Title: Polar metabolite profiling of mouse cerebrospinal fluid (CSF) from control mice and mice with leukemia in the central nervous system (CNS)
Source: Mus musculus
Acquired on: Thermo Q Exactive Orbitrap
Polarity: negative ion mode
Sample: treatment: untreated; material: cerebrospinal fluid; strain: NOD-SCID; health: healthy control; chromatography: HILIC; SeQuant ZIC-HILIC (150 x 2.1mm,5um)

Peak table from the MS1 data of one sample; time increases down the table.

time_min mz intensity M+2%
7.45 291.036 4.1e6 -
7.45 229.035 2.9e6 -
7.45 419.084 1.3e6 -
7.45 290.052 4.8e5 -
7.45 165.041 5.0e6 -
7.45 461.075 4.8e6 -
7.45 146.063 4.7e6 -
7.45 201.041 4.6e6 -
7.45 453.089 2.6e6 -
7.45 125.024 2.0e6 -
7.45 237.062 1.8e6 -
7.45 153.019 1.7e6 -
7.45 121.064 1.7e6 -
7.45 272.041 1.6e6 -
7.45 212.114 1.5e6 -
7.45 298.057 1.4e6 -
7.45 216.052 1.3e6 -
7.45 363.094 1.3e6 -
7.45 262.057 1.2e6 -
7.45 172.062 1.1e6 -
7.45 345.083 1.1e6 -
7.45 170.046 1.1e6 -
7.45 216.023 1.1e6 -
7.45 225.041 1.0e6 -
7.45 279.072 9.9e5 -
7.45 185.046 8.6e5 -
7.45 417.068 7.8e5 -
7.45 168.030 7.7e5 -
7.45 195.030 7.6e5 -
7.45 112.040 7.2e5 -
7.45 292.085 7.1e5 -
7.45 346.050 7.0e5 -
7.45 212.057 6.9e5 -
7.45 261.026 6.9e5 -
7.45 281.052 6.4e5 -
7.45 403.053 6.2e5 -
7.45 251.041 6.1e5 -
7.45 233.067 6.1e5 -
7.45 237.125 6.1e5 -
7.45 337.078 6.0e5 -
7.45 167.035 6.0e5 -
7.45 109.029 5.9e5 -
7.45 197.003 5.9e5 -
7.45 465.089 5.7e5 -
7.45 222.062 5.6e5 -
7.45 475.054 5.3e5 -
7.45 278.013 4.8e5 -
7.47 371.063 7.8e5 -
7.48 88.040 5.2e6 -
7.48 247.046 4.7e6 -
7.48 219.051 3.9e6 -
7.48 239.020 3.6e6 -
7.48 162.023 3.5e6 -
7.48 122.071 3.1e6 -
7.48 120.062 2.9e6 -
7.48 141.019 2.8e6 -
7.48 389.073 2.7e6 -
7.48 243.051 2.5e6 -
7.48 373.079 2.3e6 -
7.48 375.058 2.1e6 -
7.48 423.079 2.0e6 -
7.48 390.122 1.9e6 -
7.48 343.031 1.7e6 -
7.48 142.051 1.3e6 -
7.48 460.078 1.2e6 -
7.48 266.060 1.2e6 -
7.48 335.098 1.1e6 -
7.48 454.009 1.1e6 -
7.48 248.078 1.1e6 -
7.48 157.051 1.1e6 -
7.48 462.078 9.0e5 -
7.48 220.046 8.7e5 -
7.48 214.044 8.7e5 -
7.48 98.025 8.4e5 -
7.48 230.067 7.9e5 -
7.48 263.077 7.6e5 -
7.48 288.073 7.1e5 -
7.48 432.084 7.0e5 -
7.48 573.092 6.6e5 -
7.48 320.063 6.5e5 -
7.48 530.120 6.1e5 -
7.48 409.100 5.8e5 -
7.48 328.068 5.1e5 -
7.48 447.079 4.6e5 -
7.50 327.036 1.3e6 -
7.51 276.044 2.7e6 -
7.51 138.002 1.8e6 -
7.51 380.987 1.6e6 -
7.51 144.030 1.6e6 -
7.51 145.067 1.2e6 -
7.51 422.112 1.1e6 -
7.51 320.071 1.1e6 -
7.51 137.024 8.5e5 -
7.51 108.045 7.0e5 -
7.51 287.058 6.2e5 -
7.51 240.052 5.8e5 -
7.51 533.096 5.5e5 -
7.51 292.040 4.9e5 -
7.52 433.080 2.6e6 36
7.52 535.112 4.6e5 -
7.53 151.061 5.7e6 -
7.53 350.976 5.5e6 16
7.53 229.987 4.3e6 -
7.53 181.992 4.0e6 -
7.53 493.065 3.6e6 -
7.53 199.025 3.3e6 -
7.53 276.988 2.8e6 -
7.53 426.938 2.3e6 -
7.53 520.964 2.3e6 -
7.53 362.993 2.2e6 -
7.53 260.993 2.1e6 -
7.53 531.117 2.1e6 -
7.53 586.993 1.7e6 -
7.53 275.013 1.6e6 -
7.53 163.061 1.6e6 -
7.53 321.985 1.5e6 -
7.53 416.947 1.5e6 -
7.53 277.996 1.3e6 -
7.53 286.057 1.3e6 -
7.53 458.903 1.2e6 -
7.53 200.057 1.1e6 -
7.53 303.975 1.1e6 -
7.53 405.068 1.0e6 -
7.53 275.980 1.0e6 -
7.53 492.068 9.9e5 -
7.53 120.031 9.3e5 -
7.53 273.025 8.5e5 -
7.53 463.091 6.4e5 -
7.53 398.957 6.3e5 -
7.53 598.993 6.1e5 -
7.53 176.057 6.0e5 -
7.53 454.093 4.6e5 -
7.55 291.073 4.4e6 4
7.55 465.070 1.3e6 -
7.55 453.106 5.3e5 -
7.56 190.094 5.4e6 -
7.56 180.067 4.9e6 -
7.56 206.031 3.6e6 -
7.56 562.111 1.8e6 -
7.56 155.035 1.7e6 -
7.56 183.030 1.5e6 -
7.56 233.083 1.3e6 -
7.56 102.020 1.2e6 -
7.56 183.049 1.1e6 -
7.56 154.051 7.8e5 -
7.56 521.096 6.1e5 -
7.56 223.046 6.1e5 -
7.56 317.975 6.0e5 -
7.56 100.004 5.8e5 -
7.56 238.093 5.4e5 -
7.59 374.079 2.9e6 -
7.59 564.111 1.9e6 -
7.59 120.063 1.5e6 -
7.59 297.047 1.5e6 -
7.59 265.074 1.3e6 -
7.59 185.057 1.3e6 -
7.59 255.036 1.1e6 -
7.59 204.088 1.0e6 -
7.59 166.054 1.0e6 -
7.59 261.073 9.1e5 -
7.59 160.062 8.7e5 -
7.59 148.062 8.7e5 -
7.59 425.095 5.8e5 -
7.59 144.067 5.7e5 -
7.59 296.059 5.4e5 -
7.59 494.068 5.3e5 -
7.59 126.056 4.9e5 -
7.61 350.976 4.8e6 -
7.61 276.987 4.3e6 -
7.61 152.989 4.0e6 -
7.61 520.964 3.2e6 -
7.61 689.028 2.9e6 22
7.61 426.938 2.8e6 -
7.61 260.993 2.6e6 -
7.61 321.985 2.1e6 -
7.61 595.097 1.5e6 -
7.61 449.075 1.3e6 -
7.61 416.948 9.5e5 -
7.61 188.025 8.3e5 -
7.61 188.101 7.0e5 -
7.61 105.012 6.8e5 -
7.64 234.079 4.4e6 -
7.64 406.069 3.4e6 -
7.64 189.021 3.4e6 -
7.64 587.112 2.8e6 4
7.64 104.991 2.0e6 -
7.64 120.071 1.3e6 -
7.64 234.992 1.3e6 -
7.64 232.051 1.0e6 -
7.64 120.038 6.8e5 -
7.64 105.007 5.7e5 -
7.64 441.035 4.8e5 -
7.66 130.015 4.4e6 -
7.66 130.999 5.5e5 -
7.69 105.016 5.2e6 -
7.69 221.036 5.0e6 -
7.69 341.019 3.0e6 -
7.69 105.048 2.1e6 -
7.69 219.023 1.9e6 -
7.69 104.989 1.4e6 -
7.69 423.025 1.2e6 -
7.69 226.018 1.2e6 -
7.69 333.064 9.0e5 -
7.69 105.026 7.6e5 -
7.71 350.976 3.0e6 -
7.71 689.028 1.7e6 -
7.71 426.938 1.2e6 -
7.71 276.988 1.2e6 -
7.71 229.987 1.0e6 -
7.71 260.993 9.9e5 -
7.71 321.985 8.1e5 -
7.71 416.948 7.0e5 -
7.71 277.996 4.8e5 -
7.72 214.036 2.1e6 -
7.72 120.071 9.2e5 -
7.72 142.015 7.9e5 -
7.72 73.029 6.4e5 -
7.72 197.003 5.6e5 -
7.72 102.056 4.7e5 -
7.74 508.076 7.0e5 -
7.74 593.118 6.7e5 -
7.74 105.031 6.5e5 -
7.74 219.118 5.9e5 -
7.74 199.991 5.5e5 -
7.74 255.233 5.1e5 -
7.74 409.069 5.0e5 -
7.74 398.058 4.6e5 -
7.77 174.077 2.3e6 -
7.77 105.048 1.9e6 -
7.77 285.026 1.1e6 -
7.77 153.067 9.3e5 -
7.77 476.086 9.1e5 -
7.77 316.068 7.1e5 -
7.77 503.085 5.8e5 -
7.77 254.999 5.4e5 -
7.77 464.087 5.1e5 -
7.77 435.095 5.0e5 -
7.77 381.990 4.9e5 -
7.77 460.093 4.7e5 -
7.77 162.013 4.7e5 -
7.80 127.004 2.1e6 -
7.80 425.058 7.3e5 -
7.80 208.993 5.9e5 -
7.80 486.111 5.3e5 -
7.80 118.051 4.7e5 -
7.82 233.030 5.5e6 -
7.82 306.064 2.4e6 -
7.82 219.043 1.5e6 -
7.82 186.041 1.1e6 -
7.82 132.030 6.8e5 -
7.82 112.040 6.5e5 -
7.82 491.085 6.0e5 -
7.82 164.028 4.7e5 -
7.85 107.024 5.5e6 -
7.85 259.985 2.1e6 -
7.85 80.965 2.0e6 -
7.85 269.031 1.1e6 -
7.85 229.987 1.0e6 -
7.85 118.015 9.6e5 -
7.85 104.035 7.4e5 -
7.85 485.127 6.2e5 -
7.85 132.996 6.1e5 -
7.85 189.041 6.0e5 -
7.85 527.089 5.4e5 -
7.85 193.072 5.2e5 -
7.85 120.038 5.0e5 -
7.85 154.051 4.9e5 -
7.85 218.944 4.8e5 -
7.85 223.046 4.7e5 -
7.87 347.043 1.3e6 -
7.88 105.023 4.2e6 -
7.88 170.997 1.8e6 -
7.88 286.920 1.3e6 -
7.88 294.083 1.1e6 -
7.88 131.016 1.0e6 -
7.88 301.057 9.5e5 -
7.88 517.065 8.4e5 -
7.88 151.996 8.0e5 -
7.88 92.043 7.7e5 -
7.88 219.017 6.3e5 -
7.88 330.036 6.1e5 -
7.88 408.096 5.9e5 -
7.88 157.014 4.7e5 -
7.90 417.049 7.2e5 -
7.90 219.021 2.2e6 -
7.90 319.048 1.5e6 -
7.90 481.101 1.3e6 -
7.90 262.057 1.3e6 -
7.90 170.010 1.3e6 -
7.90 330.980 1.0e6 -
7.90 345.064 7.5e5 -
7.93 320.044 4.9e6 -
7.93 329.033 4.1e6 -
7.93 274.038 2.2e6 -
7.93 297.009 1.3e6 -
7.93 105.048 1.2e6 -
7.93 328.036 1.0e6 -
7.93 81.046 8.8e5 -
7.93 232.046 8.4e5 -
7.93 551.089 7.2e5 -
7.93 350.073 7.1e5 -
7.93 296.063 7.0e5 -
7.93 288.918 6.9e5 -
7.93 371.044 6.5e5 -
7.93 294.072 6.5e5 -
7.93 292.036 6.5e5 -
7.93 232.064 5.9e5 -
7.93 322.059 5.6e5 -
7.93 234.051 5.5e5 -
7.93 228.051 4.9e5 -
7.93 276.025 4.7e5 -
7.93 399.090 4.6e5 -
7.95 292.074 9.8e5 -
7.96 275.022 4.2e6 -
7.96 403.061 2.1e6 -
7.96 203.037 1.5e6 -
7.96 492.082 1.4e6 -
7.96 158.046 8.9e5 -
7.96 204.088 6.5e5 -
7.96 132.019 6.4e5 -
7.96 380.093 5.4e5 -
7.96 493.101 5.0e5 -
7.98 260.993 4.8e6 -
7.98 293.099 4.2e6 -
7.98 321.986 3.8e6 -
7.98 277.996 3.0e6 -
7.98 586.993 2.9e6 -
7.98 362.993 2.7e6 -
7.98 689.028 2.4e6 -
7.98 135.056 1.9e6 -
7.98 151.997 1.6e6 -
7.98 275.014 1.6e6 -
7.98 261.043 1.3e6 -
7.98 193.008 1.2e6 -
7.98 274.026 1.2e6 -
7.98 178.992 1.0e6 -
7.98 625.952 9.5e5 -
7.98 105.027 8.8e5 -
7.98 167.035 8.6e5 -
7.98 653.004 6.0e5 -
7.98 304.067 5.7e5 -
7.98 95.980 5.2e5 -
7.98 244.046 5.1e5 -
8.01 293.068 4.9e6 -
8.01 304.036 2.5e6 -
8.01 485.079 1.5e6 -
8.01 377.074 1.0e6 -
8.01 389.054 8.0e5 -
8.01 251.047 6.8e5 -
8.01 283.013 6.3e5 -
8.01 348.075 6.1e5 -
8.01 524.035 4.7e5 -
8.03 293.034 2.5e6 -
8.03 325.998 2.2e6 -
8.03 303.052 2.1e6 -
8.03 306.036 9.8e5 -
8.03 379.070 9.7e5 -
8.03 278.069 6.3e5 -
8.03 341.975 6.1e5 -
8.03 415.033 5.5e5 -
8.03 273.042 4.7e5 -
8.03 378.086 4.6e5 -
8.04 279.053 5.5e6 -
8.04 233.048 3.7e6 -
8.04 437.075 3.1e6 -
8.04 263.058 3.1e6 -
8.04 381.079 2.3e6 -
8.04 334.059 2.3e6 -
8.04 247.027 2.1e6 -
8.04 202.036 1.8e6 -
8.04 189.052 1.8e6 -
8.04 218.031 1.7e6 -
8.04 276.053 1.6e6 -
8.04 251.997 1.4e6 -
8.04 110.025 1.2e6 -
8.04 118.015 1.1e6 -
8.04 278.057 1.1e6 -
8.04 270.008 1.1e6 -
8.04 350.054 1.0e6 -
8.04 405.085 9.5e5 -
8.04 260.059 8.8e5 -
8.04 287.022 7.2e5 -
8.04 463.090 7.1e5 -
8.04 436.079 7.1e5 -
8.04 402.992 7.0e5 -
8.04 290.033 7.0e5 -
8.04 173.093 6.9e5 -
8.04 148.062 6.4e5 -
8.04 360.038 6.2e5 -
8.04 142.015 6.2e5 -
8.04 246.030 6.2e5 -
8.04 224.003 6.1e5 -
8.04 317.033 5.5e5 -
8.04 179.020 5.3e5 -
8.04 337.078 5.2e5 -
8.04 339.036 5.0e5 -
8.04 130.999 4.9e5 -
8.04 449.058 4.7e5 -
8.04 467.086 4.6e5 -
8.06 276.988 5.1e6 -
